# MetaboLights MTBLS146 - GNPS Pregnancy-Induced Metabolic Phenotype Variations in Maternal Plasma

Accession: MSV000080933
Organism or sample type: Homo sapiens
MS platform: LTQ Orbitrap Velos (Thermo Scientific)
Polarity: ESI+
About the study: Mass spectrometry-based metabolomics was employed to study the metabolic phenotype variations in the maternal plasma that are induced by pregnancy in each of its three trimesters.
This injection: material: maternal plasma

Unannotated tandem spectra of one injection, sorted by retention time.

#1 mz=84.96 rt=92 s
57.056 100
67.092 67
59.017 8

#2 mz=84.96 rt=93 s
57.052 100
71.009 18
55.026 10
59.002 10

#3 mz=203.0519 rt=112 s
143.029 100
185.183 36
113.033 13

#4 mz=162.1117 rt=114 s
103.308 100
60.359 93
102.180 13
85.104 4

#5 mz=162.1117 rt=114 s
103.104 100
60.091 92
85.043 7

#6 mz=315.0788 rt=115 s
257.171 100
182.040 52
239.098 16
271.137 8
256.174 7
253.188 6
137.145 6
138.092 5
211.104 5
154.064 4
225.136 4
136.063 3
195.131 3

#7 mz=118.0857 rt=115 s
59.122 100
101.147 77
72.159 53
58.123 51
76.010 30
100.229 14
90.177 6
73.170 6
89.330 5

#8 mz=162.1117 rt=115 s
103.039 100
60.051 95
102.101 25
85.018 8

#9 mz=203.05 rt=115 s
143.162 100
185.100 38
113.091 12
155.989 7
145.022 5
83.028 4

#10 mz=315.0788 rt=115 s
257.138 100
182.050 56
239.123 17
271.166 7
256.134 7
137.139 6
253.132 6
138.066 5
211.078 5
225.111 4
154.006 3
195.051 3

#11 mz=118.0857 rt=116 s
101.129 100
59.165 99
58.019 62
72.115 53
76.041 39
73.121 14
100.194 13

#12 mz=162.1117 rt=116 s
103.075 100
60.078 90
102.167 27
85.138 8

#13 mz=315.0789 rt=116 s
257.114 100
182.033 52
239.122 16
271.114 8
137.134 7
256.146 6
253.123 6
211.049 5
138.040 5
154.027 4
136.081 3
195.051 3

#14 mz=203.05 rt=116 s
143.116 100
185.046 90
175.145 45
160.050 19
113.155 6
161.105 4

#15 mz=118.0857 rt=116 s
59.169 100
58.049 65
101.183 61
72.187 56
76.200 22
73.229 14
100.143 7
60.346 4

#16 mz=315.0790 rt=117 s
257.169 100
182.064 57
239.111 16
271.146 8
137.141 7
253.132 6
256.155 6
138.100 6
211.088 5
154.023 4
195.081 4
156.055 4

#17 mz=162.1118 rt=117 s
103.066 100
60.150 90
102.122 24
85.034 8

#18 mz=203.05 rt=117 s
143.104 100
185.067 40
146.087 21
175.198 21
158.092 20
116.144 19
173.172 17
105.126 11
70.097 9
121.135 6
159.130 6
101.073 5
113.045 4

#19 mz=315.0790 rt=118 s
257.130 100
182.058 56
239.105 17
271.158 7
253.144 7
256.162 7
137.156 6
211.090 6
138.076 5
154.033 4
136.076 4
195.131 3
225.110 3

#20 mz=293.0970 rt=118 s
160.362 100
132.229 28
247.142 18

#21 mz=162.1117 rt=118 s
103.060 100
60.060 88
102.106 29
85.025 6
134.050 4

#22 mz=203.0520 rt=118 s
172.176 100
116.129 90
185.123 32
160.065 14
143.169 9
113.135 7
175.179 7
186.199 4

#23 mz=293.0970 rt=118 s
132.139 100
247.148 65
134.079 3
114.137 3

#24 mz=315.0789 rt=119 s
257.138 100
182.064 55
239.122 16
271.178 8
256.153 8
138.073 5
253.209 5
211.090 5
258.152 5
154.009 4
195.110 4
156.065 3

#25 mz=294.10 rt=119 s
160.070 100
161.070 58
132.077 17
248.164 9
247.158 8
133.090 8

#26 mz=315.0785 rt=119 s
257.151 100
182.054 58
239.110 17
271.172 8
256.166 7
253.164 6
138.079 6
137.144 6
211.081 5
258.128 5
154.035 3
225.127 3
195.169 3

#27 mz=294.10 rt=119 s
161.046 100
160.066 92
248.116 17
132.060 17
133.086 11
247.132 5

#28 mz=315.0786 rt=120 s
257.133 100
182.043 59
239.115 16
256.144 7
137.141 7
253.139 7
271.112 7
138.082 6
211.094 5
258.186 5
154.045 4
136.152 4
156.045 3

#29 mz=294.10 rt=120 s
160.083 100
161.076 89
132.102 19
248.145 13
133.123 12
247.144 6

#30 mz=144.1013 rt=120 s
84.117 100
126.123 7

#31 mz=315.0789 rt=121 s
257.148 100
182.047 55
239.136 15
256.217 8
253.121 7
137.121 7
271.173 6
138.059 5
211.096 5
258.124 3
154.047 3

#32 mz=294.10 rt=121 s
160.055 100
161.051 99
132.092 17
248.095 15
133.091 12
247.096 4

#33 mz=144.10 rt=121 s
102.120 100
85.062 34
127.112 34
116.135 25
126.160 16
112.112 15
86.112 14
72.095 10

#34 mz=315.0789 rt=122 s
257.116 100
182.003 55
239.061 17
137.080 8
271.122 7
256.091 7
138.107 7
258.120 5
253.070 5
211.035 4
195.028 4
154.003 3
225.076 3

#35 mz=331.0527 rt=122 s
287.104 100
269.097 28
225.051 12
271.058 4

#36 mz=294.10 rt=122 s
160.056 100
161.034 81
132.078 18
248.116 14
133.094 10
247.102 6

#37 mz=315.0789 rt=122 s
257.118 100
182.030 58
239.124 19
271.178 7
256.109 6
253.213 6
138.066 6
258.091 6
137.117 6
211.085 4
195.023 4
156.046 3
136.092 3

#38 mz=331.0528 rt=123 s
287.120 100
269.108 23
225.027 12

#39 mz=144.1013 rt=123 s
98.082 100
58.039 50
127.115 39
99.028 36
83.078 19
85.109 12
112.096 12
71.045 7
109.060 7
86.051 6
71.998 6
113.942 3

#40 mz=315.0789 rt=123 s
257.117 100
182.030 58
239.095 17
256.110 7
137.076 7
271.131 7
138.021 6
253.099 6
211.048 5
258.231 5
154.037 5
225.184 4
195.039 3
156.027 3

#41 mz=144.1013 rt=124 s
84.088 100
99.126 31
126.136 20
127.104 14
85.120 10
121.111 4
83.110 3

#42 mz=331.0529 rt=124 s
287.124 100
269.066 28
225.091 13
271.177 4

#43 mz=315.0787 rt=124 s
257.136 100
182.060 55
239.092 14
271.161 7
256.122 7
253.131 6
137.133 6
138.060 6
211.076 5
154.088 4
258.210 4
225.106 3
195.045 3

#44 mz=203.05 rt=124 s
185.169 100
172.188 84
143.110 71
158.110 67
175.124 39
116.094 36
133.143 24
160.123 23
117.996 15
113.060 11
83.035 10
174.129 9
171.141 8
144.121 7
126.010 6
133.865 5
102.095 5
167.001 4
156.975 3
105.070 3
122.912 3

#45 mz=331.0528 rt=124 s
287.103 100
269.114 27
225.067 12
287.747 5

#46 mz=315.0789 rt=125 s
257.178 100
182.083 54
239.138 16
256.133 7
137.169 7
211.129 6
253.188 6
271.207 6
138.097 6
258.175 6
154.056 4
195.134 3
225.129 3

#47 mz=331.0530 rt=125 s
287.061 100
269.102 26
225.078 10

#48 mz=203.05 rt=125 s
185.108 100
143.096 91
172.179 85
175.144 60
88.125 40
157.193 33
161.091 23
118.052 23
160.191 22
133.132 20
126.160 18
147.087 17
146.143 15
129.153 13
144.191 12
150.171 10
186.057 10
159.012 9
171.037 9
100.887 7
89.120 7
173.052 5
121.043 5
188.209 5
106.099 5
141.163 5
98.973 5
81.012 3

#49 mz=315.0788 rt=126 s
257.135 100
182.063 55
239.138 17
271.184 7
256.178 7
138.059 6
137.131 6
253.170 6
154.045 4
211.078 4
258.077 4
195.033 3

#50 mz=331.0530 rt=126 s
287.123 100
269.101 30
225.025 13
271.192 3

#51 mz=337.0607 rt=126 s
203.100 100
247.128 86
204.029 64
217.072 63
279.130 61
175.098 22
233.111 19
291.103 15
221.104 13
293.143 11
275.126 7
132.030 6
138.182 5
146.034 4
178.138 4
160.093 3
319.137 3
213.093 3
